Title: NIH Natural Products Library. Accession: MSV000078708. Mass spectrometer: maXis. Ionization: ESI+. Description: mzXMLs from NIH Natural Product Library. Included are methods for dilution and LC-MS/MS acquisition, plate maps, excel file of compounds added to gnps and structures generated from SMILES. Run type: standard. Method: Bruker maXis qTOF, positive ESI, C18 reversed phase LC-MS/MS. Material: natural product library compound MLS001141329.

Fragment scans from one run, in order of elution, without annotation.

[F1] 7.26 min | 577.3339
top (over 70%): 240.962 | high (30 to 70%): 242.954, 144.175, 409.152, 411.151, 575.366, 230.833 | mid (10 to 30%): 180.941, 178.951, 577.326, 184.984, 222.937, 412.176, 241.968, 168.936, 224.951, 222.961, 566.421, 574.349, 170.944, 575.413, 443.209, 225.100, 144.012, 229.074, 191.791 | low (up to 10%): 539.590, 178.973

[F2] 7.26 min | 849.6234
top (over 70%): 537.398 | high (30 to 70%): 538.404 | mid (10 to 30%): 143.016, 539.405, 337.100, 158.961, 335.229, 223.101, 553.376, 115.019, 516.410, 109.019, 324.659, 329.106, 322.317, 329.210, 338.334, 669.182, 808.011, 338.414, 380.275, 329.980, 809.018, 226.959, 492.686, 167.186, 215.018, 433.302

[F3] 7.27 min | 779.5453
top (over 70%): 779.550 | mid (10 to 30%): 195.080, 264.847, 270.971, 326.893, 402.228, 177.098, 268.878, 672.476, 265.142, 399.220, 423.452, 439.150, 468.146, 508.831, 187.110, 623.494, 129.986, 409.179, 534.310, 693.447, 537.360, 765.763, 537.395, 494.066, 777.417, 777.578 | low (up to 10%): 529.431

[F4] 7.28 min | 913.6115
top (over 70%): 399.211 | mid (10 to 30%): 400.216, 401.213, 537.392 | low (up to 10%): 354.183, 402.215, 395.280, 399.362, 210.027, 265.962, 332.818, 358.317, 793.520, 264.025, 337.152, 386.181, 403.330, 137.101, 244.022, 287.124, 300.149, 403.210, 403.426, 157.146, 178.119, 327.220, 178.909, 200.856

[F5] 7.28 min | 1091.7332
top (over 70%): 577.334, 579.333 | high (30 to 70%): 409.147 | mid (10 to 30%): 240.957, 578.339, 580.329, 410.152 | low (up to 10%): 459.278, 411.144, 566.747, 242.954, 352.903, 385.180, 448.205, 543.861, 332.846, 759.206, 623.305, 516.731, 291.786, 579.636, 669.460, 280.882, 539.400, 233.256, 241.965, 275.088, 292.736

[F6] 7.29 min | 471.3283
top (over 70%): 471.323 | mid (10 to 30%): 255.111, 123.124, 383.230, 172.133, 358.304, 242.805, 469.292, 113.052, 347.254, 398.361 | low (up to 10%): 249.232, 250.881

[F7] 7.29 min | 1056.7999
top (over 70%): 538.401, 537.396 | high (30 to 70%): 539.399 | mid (10 to 30%): 540.401 | low (up to 10%): 541.396

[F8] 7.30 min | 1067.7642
top (over 70%): 553.372 | high (30 to 70%): 554.379, 537.390 | mid (10 to 30%): 555.370, 554.264, 551.418, 552.414, 556.355, 388.162, 414.887, 347.810, 267.955, 342.681, 572.508, 490.788, 538.408 | low (up to 10%): 421.876, 553.289, 226.949, 331.228, 430.752, 539.372, 551.367, 467.706, 345.890, 553.254, 781.588, 539.414

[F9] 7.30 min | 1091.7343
top (over 70%): 577.334, 579.336 | high (30 to 70%): 578.340 | mid (10 to 30%): 240.960, 580.331, 242.958, 409.152, 241.963, 411.141 | low (up to 10%): 395.320, 410.152, 537.405, 577.959, 222.943, 445.957, 233.194, 310.835, 268.959, 438.787, 468.718, 581.335, 573.294, 525.125, 176.941, 434.860, 224.944, 320.871, 448.862

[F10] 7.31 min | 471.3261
top (over 70%): 471.327 | high (30 to 70%): 172.114, 352.193, 222.981, 222.108, 243.133, 413.364 | mid (10 to 30%): 174.128, 458.382, 295.278, 469.323, 449.769, 469.386, 240.200, 223.002, 356.054 | low (up to 10%): 350.671

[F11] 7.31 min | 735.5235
top (over 70%): 735.520 | high (30 to 70%): 320.337, 733.553, 538.397, 297.103, 361.214, 171.105, 733.456, 130.151, 728.860, 104.111, 279.077 | mid (10 to 30%): 364.228, 155.017, 580.786, 129.997, 362.843, 601.379, 686.242, 470.098, 504.064, 220.002, 256.068, 347.751, 523.630, 732.475, 732.917, 199.114

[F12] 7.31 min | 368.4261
top (over 70%): 368.429 | mid (10 to 30%): 325.347, 110.096, 268.265, 366.205 | low (up to 10%): 366.305, 246.903

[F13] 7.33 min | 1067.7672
top (over 70%): 553.366 | high (30 to 70%): 537.399, 554.372, 553.261, 555.375, 551.403 | mid (10 to 30%): 552.422, 226.951, 554.265, 127.151, 555.230, 539.371, 557.357, 551.307, 555.265, 857.558, 417.343, 330.226, 540.431, 550.719, 158.965, 551.929, 572.256, 210.093, 419.941, 421.198, 538.394, 261.778

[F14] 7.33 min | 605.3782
top (over 70%): 537.397 | high (30 to 70%): 538.397, 603.441 | mid (10 to 30%): 499.036, 192.947, 392.282, 489.215, 356.036, 369.198, 178.994, 327.177, 543.355, 120.982, 431.261, 521.396, 240.160, 491.286, 409.295, 539.404, 391.211, 248.215, 352.836, 470.754, 536.621 | low (up to 10%): 603.616, 473.123, 473.309, 531.648

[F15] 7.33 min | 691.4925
top (over 70%): 691.493 | mid (10 to 30%): 189.132, 265.988, 605.423, 538.420, 205.195, 175.030, 213.136, 309.277, 293.131, 537.451, 666.537, 689.447, 538.386, 688.489, 689.497, 513.329, 606.289, 316.965, 689.625 | low (up to 10%): 672.439, 537.385, 334.882, 607.438, 689.578, 173.081, 539.404, 547.314

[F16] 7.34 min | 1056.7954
top (over 70%): 538.399, 537.396 | high (30 to 70%): 539.397 | mid (10 to 30%): 540.396 | low (up to 10%): 541.398, 541.403

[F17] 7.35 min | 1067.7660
top (over 70%): 553.369 | high (30 to 70%): 554.256, 537.391, 554.375, 555.363 | mid (10 to 30%): 538.391, 539.390, 551.407, 553.259, 402.390, 552.417, 555.250, 552.449, 559.279, 419.196, 549.339, 486.291, 332.813, 557.370, 637.489, 528.436, 551.325, 552.045, 309.690, 349.858, 456.824, 265.968, 480.070

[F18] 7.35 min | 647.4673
top (over 70%): 647.470 | mid (10 to 30%): 130.158, 177.108 | low (up to 10%): 618.884, 255.199, 137.110, 562.423, 345.198, 479.242, 336.811, 387.237, 543.405, 310.847, 322.148, 262.900, 501.323, 570.371, 465.530, 561.409, 272.059, 430.112, 642.671, 365.109, 603.415, 562.390, 236.987, 340.059, 537.407

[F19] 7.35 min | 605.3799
top (over 70%): 537.393, 603.442, 538.398 | mid (10 to 30%): 539.383, 157.088, 184.132, 602.833, 429.035, 242.844, 285.228, 396.463, 537.251, 207.069, 603.319, 605.374, 470.283, 536.449, 603.537, 519.266, 589.929, 336.326, 369.205, 539.163, 239.118, 397.217, 537.593, 540.403, 589.721

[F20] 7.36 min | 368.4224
top (over 70%): 368.423 | mid (10 to 30%): 179.113, 345.738, 324.325, 245.061 | low (up to 10%): 298.171, 310.328, 101.113, 270.335, 298.711, 248.008, 298.339

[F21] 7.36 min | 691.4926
top (over 70%): 691.500 | high (30 to 70%): 311.303, 632.369, 597.543, 118.125, 184.886, 158.964, 173.077, 307.875, 240.950, 180.948, 311.373, 215.023, 376.916, 181.173, 537.410 | mid (10 to 30%): 689.535, 516.607, 538.403, 653.284, 173.149, 536.860, 506.358, 540.310, 187.180, 305.223, 689.493, 291.976

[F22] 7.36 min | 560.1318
top (over 70%): 127.072, 498.396, 133.092, 262.055, 288.156, 184.882, 347.962, 122.070, 479.342, 549.980 | high (30 to 70%): 338.076, 269.276, 287.005, 439.124, 368.119, 251.158, 294.823, 369.048, 378.169, 203.062, 555.722, 238.801, 371.004, 557.441

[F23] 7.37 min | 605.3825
top (over 70%): 603.440 | high (30 to 70%): 537.393, 538.399 | mid (10 to 30%): 484.371, 603.317, 464.444, 493.728, 415.077, 564.328, 312.207, 292.152, 468.382, 482.328, 563.321, 591.086, 561.381, 274.148 | low (up to 10%): 500.104, 509.238, 592.383, 198.054, 483.369, 540.385, 543.340, 603.860, 235.959, 325.221, 598.702

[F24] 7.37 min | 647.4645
top (over 70%): 647.466 | mid (10 to 30%): 242.857, 528.409, 394.410, 443.301, 538.382, 645.561, 116.985, 527.398, 612.366, 206.114, 130.153, 642.323, 434.295, 503.331, 561.414, 241.961, 603.831, 124.024, 461.964, 310.297, 473.132, 537.331, 603.415, 644.924, 121.019, 354.816, 245.130

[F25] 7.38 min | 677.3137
top (over 70%): 537.395, 538.393 | high (30 to 70%): 675.474, 293.945, 163.076, 337.872, 301.217, 481.773, 449.819, 209.082, 216.980, 457.322, 327.126, 216.919, 536.229, 521.164, 181.045, 439.203, 539.403 | mid (10 to 30%): 162.939, 384.781, 606.465, 663.463, 515.721, 540.422, 597.169, 233.970, 329.123

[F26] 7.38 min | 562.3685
top (over 70%): 562.367, 559.420 | high (30 to 70%): 560.408, 283.272, 559.361, 282.284, 430.298, 226.955 | mid (10 to 30%): 371.158, 170.089, 559.172, 175.955, 559.299, 231.817, 488.453, 502.135, 505.343, 372.236, 429.250 | low (up to 10%): 559.478

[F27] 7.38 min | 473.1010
top (over 70%): 471.368 | high (30 to 70%): 471.334, 392.850, 213.168, 374.374, 171.150, 174.974, 151.171, 172.109, 389.182 | mid (10 to 30%): 150.089, 352.047, 470.400, 381.427, 471.199

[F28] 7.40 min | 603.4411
top (over 70%): 537.392, 603.447 | mid (10 to 30%): 600.369, 366.229, 517.378, 538.390, 291.868, 229.004, 407.361, 542.337, 265.106, 228.142, 292.150, 431.228, 314.903, 517.319, 177.069, 562.325, 200.149, 229.776, 518.393, 600.330, 430.245, 184.886, 255.111, 370.197, 246.150, 349.241

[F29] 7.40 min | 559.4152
top (over 70%): 559.418 | mid (10 to 30%): 377.938, 200.871, 225.070, 364.969, 301.208, 297.241, 428.888, 202.963, 282.295, 362.824, 506.619, 524.956 | low (up to 10%): 346.150, 557.385, 314.285, 557.494, 556.169, 475.560, 552.954

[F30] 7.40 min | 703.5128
top (over 70%): 703.503 | high (30 to 70%): 591.394, 537.408, 592.365, 228.950, 343.128 | mid (10 to 30%): 341.254, 177.090, 593.391, 353.135, 645.450, 273.862, 584.380, 161.100, 538.393, 501.369, 479.273, 209.186, 226.952, 252.881, 665.316, 425.170, 699.150, 634.464, 308.103, 597.413, 171.911, 615.543

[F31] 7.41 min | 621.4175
top (over 70%): 240.963, 242.958 | high (30 to 70%): 537.405, 621.417, 578.346, 409.146, 577.329 | mid (10 to 30%): 175.083, 168.938, 109.079, 617.861, 410.150, 414.162, 110.920, 365.209, 579.340, 219.144, 303.072, 340.375, 352.847, 505.370, 180.935, 168.181, 170.935, 434.898, 577.104, 167.851, 208.085

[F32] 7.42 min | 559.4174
top (over 70%): 559.422 | high (30 to 70%): 301.217 | mid (10 to 30%): 556.004, 525.403, 302.207, 406.802, 233.778, 476.354, 521.600, 485.791, 547.379, 142.941, 473.339, 553.398, 428.722, 525.841, 228.167, 463.300, 180.141, 402.143, 147.905 | low (up to 10%): 329.120, 557.352, 257.098, 333.412, 404.342, 472.504, 125.050

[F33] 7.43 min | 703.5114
top (over 70%): 703.512 | high (30 to 70%): 591.385 | mid (10 to 30%): 592.384, 336.793, 371.196, 195.099, 585.712, 177.108, 587.269, 644.226, 271.138, 392.286, 503.291, 344.766, 536.321, 417.448, 497.308, 545.370, 371.169, 537.374, 587.853, 595.721, 367.131, 368.154, 479.260, 404.229, 647.509 | low (up to 10%): 327.076

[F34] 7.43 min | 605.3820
top (over 70%): 537.393, 538.405 | high (30 to 70%): 603.318, 603.388, 603.446 | mid (10 to 30%): 404.954, 200.958, 450.238, 192.069, 599.657, 265.102, 187.077, 326.223, 296.863, 377.202, 517.384, 537.206, 228.134, 269.194, 602.463, 350.220, 273.134, 466.153, 602.849, 229.996, 329.080, 406.048, 505.334

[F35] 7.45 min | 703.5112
top (over 70%): 703.508 | high (30 to 70%): 537.392, 479.268, 592.393, 160.973, 591.393, 147.092 | mid (10 to 30%): 223.085, 644.316, 522.659, 254.900, 492.980, 518.953, 296.811, 700.485, 229.974, 691.161, 367.131, 538.399, 701.380, 186.891, 591.317, 647.391, 421.230, 480.266, 491.223, 548.277, 461.258

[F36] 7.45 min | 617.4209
top (over 70%): 240.961, 617.420 | high (30 to 70%): 180.948, 410.152, 614.401 | mid (10 to 30%): 140.947, 250.959, 578.338, 571.412, 247.034, 577.336, 411.141, 409.145, 481.278, 184.126, 230.987, 208.981, 413.241, 588.508, 168.945, 233.002, 265.968, 403.149, 537.398, 329.108, 580.323, 309.343, 242.953

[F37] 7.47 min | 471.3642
top (over 70%): 471.366 | low (up to 10%): 116.055, 131.981, 465.917, 469.075, 142.939, 184.897, 429.274, 183.061, 362.190, 128.131, 426.467, 387.147, 373.462, 469.390, 152.972, 387.962, 394.161, 386.364, 145.048, 329.127, 468.235, 287.127, 469.817

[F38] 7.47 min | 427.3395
top (over 70%): 427.337 | mid (10 to 30%): 386.176, 311.282, 417.200 | low (up to 10%): 233.097, 371.174, 318.125, 353.153, 201.008, 364.121, 410.020, 425.259, 423.427, 333.121, 308.029, 344.897, 412.049

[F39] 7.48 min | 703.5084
top (over 70%): 703.515 | high (30 to 70%): 357.159, 591.382, 670.958 | mid (10 to 30%): 389.253, 460.156, 479.250, 376.827, 271.934, 568.344, 520.946, 671.479, 337.009, 143.020, 479.303, 480.265, 538.405, 579.338, 700.480, 252.874, 591.415, 299.144, 539.325, 226.954, 318.256, 371.146, 562.428, 297.103

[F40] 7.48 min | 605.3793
top (over 70%): 537.392 | high (30 to 70%): 603.428, 603.445, 538.399, 603.413 | mid (10 to 30%): 350.074, 301.082, 139.011, 340.143, 443.363, 400.237, 602.408, 311.054, 517.367, 412.292, 173.089, 537.603, 417.070, 539.413, 380.274, 279.033, 331.268, 566.874, 95.083, 420.312, 185.149, 436.247, 541.866

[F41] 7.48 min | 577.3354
top (over 70%): 240.959 | high (30 to 70%): 574.409, 168.937, 223.957, 361.021, 263.239 | mid (10 to 30%): 409.152, 558.302, 222.942, 242.956, 395.161, 412.154, 575.335, 133.060, 575.372, 409.230, 243.959, 575.419, 186.951, 410.145, 513.937, 528.802, 541.843, 411.150, 529.392, 574.392, 369.354, 384.293

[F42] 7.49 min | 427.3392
top (over 70%): 427.339 | mid (10 to 30%): 149.098, 383.822, 288.106, 305.752, 370.143, 195.118, 343.862, 251.124, 311.279, 315.133 | low (up to 10%): 281.022, 366.206, 425.334, 256.295, 269.260, 294.717, 152.825, 239.137, 359.696, 416.222, 386.901, 165.119

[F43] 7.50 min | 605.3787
top (over 70%): 537.394 | high (30 to 70%): 538.398 | mid (10 to 30%): 603.424, 602.341, 194.996, 586.653, 278.748, 540.408, 259.943, 210.019, 539.407, 129.052, 352.657, 537.493, 569.351, 371.166 | low (up to 10%): 178.962, 195.995, 252.874, 414.263, 541.417, 280.079, 310.304, 375.342, 539.378, 602.463, 366.251, 602.566

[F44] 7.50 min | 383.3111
top (over 70%): 383.312 | high (30 to 70%): 221.066, 142.996 | mid (10 to 30%): 184.919, 141.172, 294.280, 366.221, 197.083, 205.021, 273.230, 317.210, 182.892, 142.977 | low (up to 10%): 360.712

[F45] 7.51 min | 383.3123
top (over 70%): 383.316 | high (30 to 70%): 185.897, 345.266, 177.085, 324.329, 125.053, 129.956, 235.761, 324.146 | mid (10 to 30%): 366.210, 133.104, 166.993, 161.103, 174.980, 201.257 | low (up to 10%): 270.064

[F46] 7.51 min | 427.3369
top (over 70%): 427.339 | high (30 to 70%): 123.126, 277.968 | mid (10 to 30%): 368.258, 310.280, 136.082, 311.295, 217.908, 424.300, 314.836 | low (up to 10%): 304.175, 382.377

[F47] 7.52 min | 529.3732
top (over 70%): 529.371 | high (30 to 70%): 143.016 | mid (10 to 30%): 291.127, 133.033, 275.144, 493.261, 272.152, 200.166, 320.266, 452.818, 115.017, 342.277, 525.842, 480.394, 482.394, 226.955, 494.773, 107.050, 158.957, 527.331, 140.150, 111.113, 523.963, 133.065, 526.335, 144.014, 521.215, 513.479

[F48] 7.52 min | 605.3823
top (over 70%): 537.391, 538.397 | high (30 to 70%): 603.443 | mid (10 to 30%): 200.854, 569.323, 603.371, 460.290, 484.100, 547.441, 375.705, 265.956, 282.268, 601.355, 258.828, 539.392, 315.172, 382.198, 563.355, 542.247, 381.315, 265.022, 309.278, 491.273, 184.889, 290.133, 209.114, 357.017, 352.317

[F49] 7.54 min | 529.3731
top (over 70%): 529.380 | high (30 to 70%): 143.018, 129.050, 255.292, 324.812, 343.278, 228.835, 136.110, 306.832, 141.150, 161.097, 228.914, 128.957, 527.147 | mid (10 to 30%): 186.895, 188.987, 342.276, 374.779, 123.119, 343.216, 274.092, 115.022, 307.160, 357.148, 483.399, 153.090 | low (up to 10%): 509.944

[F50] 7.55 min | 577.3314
top (over 70%): 240.962 | high (30 to 70%): 575.400, 409.160, 149.166, 282.291 | mid (10 to 30%): 186.943, 577.339, 152.957, 328.784, 366.781, 217.103, 525.859, 266.969, 222.949, 242.951, 243.962, 195.138, 573.466, 397.253, 204.947, 267.988, 170.943, 330.816, 162.957, 282.268, 574.372, 124.146, 168.928

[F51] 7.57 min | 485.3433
top (over 70%): 485.344 | mid (10 to 30%): 160.991, 242.838, 160.073, 200.997, 107.964, 415.482, 342.239, 370.755, 460.011, 440.351, 343.278, 129.992, 210.191, 352.966, 415.186, 439.337, 483.320, 483.373, 319.208 | low (up to 10%): 223.891
